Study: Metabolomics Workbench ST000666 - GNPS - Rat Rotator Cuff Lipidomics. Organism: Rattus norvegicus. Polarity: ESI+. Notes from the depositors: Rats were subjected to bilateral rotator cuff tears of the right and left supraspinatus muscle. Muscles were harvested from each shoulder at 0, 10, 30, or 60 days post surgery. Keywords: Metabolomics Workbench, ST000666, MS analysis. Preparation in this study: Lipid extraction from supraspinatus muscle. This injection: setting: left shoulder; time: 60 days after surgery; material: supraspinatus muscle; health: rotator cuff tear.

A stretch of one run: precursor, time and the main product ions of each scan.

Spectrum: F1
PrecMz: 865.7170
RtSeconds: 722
MZ: [851.702, 851.781, 578.520, 577.516, 552.503, 551.499, 592.536, 566.518, 780.547, 565.514, 591.533, 606.552, 564.507, 597.482, 848.854, 862.998, 550.484, 605.545, 576.508, 549.483, 850.779, 580.526]
RelativeIntensity: [100, 75, 54, 28, 20, 10, 10, 8, 7, 5, 4, 3, 3, 2, 2, 2, 2, 2, 2, 2, 2, 2]

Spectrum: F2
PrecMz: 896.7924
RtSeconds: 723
MZ: [599.503, 879.742, 601.518, 575.503, 597.487, 623.502, 551.502, 893.930, 861.733, 577.518, 337.273, 263.237]
RelativeIntensity: [100, 39, 14, 13, 13, 8, 8, 3, 3, 2, 2, 2]

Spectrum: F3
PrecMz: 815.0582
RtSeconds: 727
MZ: [603.028, 621.038, 797.057, 815.067, 445.021, 427.012, 184.073, 342.916, 360.928, 518.932, 411.044, 232.991, 560.984, 324.907, 500.923]
RelativeIntensity: [100, 98, 72, 52, 38, 25, 4, 3, 2, 2, 1, 1, 1, 1, 1]

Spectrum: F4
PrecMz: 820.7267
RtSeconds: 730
MZ: [820.736, 575.501, 547.470, 523.471, 549.486, 521.454, 603.532, 577.517, 803.704, 263.237, 762.590, 818.136, 519.437, 551.502, 626.995]
RelativeIntensity: [100, 32, 32, 22, 8, 4, 2, 1, 1, 1, 1, 1, 1, 1, 1]

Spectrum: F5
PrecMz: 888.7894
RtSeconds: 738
MZ: [888.795, 589.517, 591.532, 601.517, 603.532, 871.770, 615.530, 575.502, 587.500, 590.521, 885.983, 577.515, 59.064, 602.517, 853.753, 263.236]
RelativeIntensity: [100, 19, 15, 15, 5, 4, 3, 2, 1, 1, 1, 1, 1, 1, 1, 1]

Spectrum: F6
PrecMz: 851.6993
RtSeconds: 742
MZ: [578.520, 577.515, 552.504, 551.500, 550.489, 549.485, 576.504, 606.551, 580.535, 553.508, 849.087, 834.758, 579.528, 554.510, 595.467, 849.014]
RelativeIntensity: [100, 52, 41, 23, 4, 3, 3, 3, 2, 2, 2, 2, 2, 1, 1, 1]

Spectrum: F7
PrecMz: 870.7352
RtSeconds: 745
MZ: [573.487, 599.502, 853.729, 575.502, 597.487, 571.470, 601.517, 549.488, 835.714, 868.000, 261.222, 263.237]
RelativeIntensity: [100, 51, 45, 38, 36, 13, 8, 7, 5, 4, 3, 3]

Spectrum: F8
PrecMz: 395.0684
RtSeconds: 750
MZ: [201.044, 395.072, 219.055, 140.987, 353.064, 158.997, 269.004, 335.049, 261.099, 148.890, 312.021, 250.994, 232.985, 377.062, 98.941, 226.984, 311.016, 334.979, 313.020, 308.994, 233.069, 59.065]
RelativeIntensity: [100, 80, 71, 7, 5, 3, 3, 3, 2, 2, 2, 2, 2, 2, 2, 2, 2, 2, 1, 1, 1, 1]

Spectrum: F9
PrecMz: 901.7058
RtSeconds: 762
MZ: [602.521, 604.536, 601.517, 603.532, 884.774, 600.504, 599.502, 621.484, 898.947, 866.766]
RelativeIntensity: [100, 60, 54, 34, 26, 13, 7, 3, 3, 3]

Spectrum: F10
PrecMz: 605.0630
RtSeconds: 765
MZ: [217.017, 411.046, 605.068, 239.000, 587.051, 433.027, 429.042, 436.981, 354.978, 518.982, 397.025, 479.026, 544.931]
RelativeIntensity: [100, 88, 14, 12, 8, 6, 5, 4, 4, 3, 1, 1, 1]

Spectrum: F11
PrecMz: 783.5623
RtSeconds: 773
MZ: [783.570, 184.073, 395.072, 589.096, 185.076, 589.057, 723.497, 780.078, 201.044, 781.116, 599.498, 588.052, 219.055, 600.495]
RelativeIntensity: [100, 21, 9, 3, 2, 1, 1, 1, 1, 1, 1, 1, 1, 1]

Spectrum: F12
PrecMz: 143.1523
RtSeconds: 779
MZ: [143.154, 59.064, 101.108, 84.082, 60.048, 102.093]
RelativeIntensity: [100, 17, 9, 7, 3, 3]
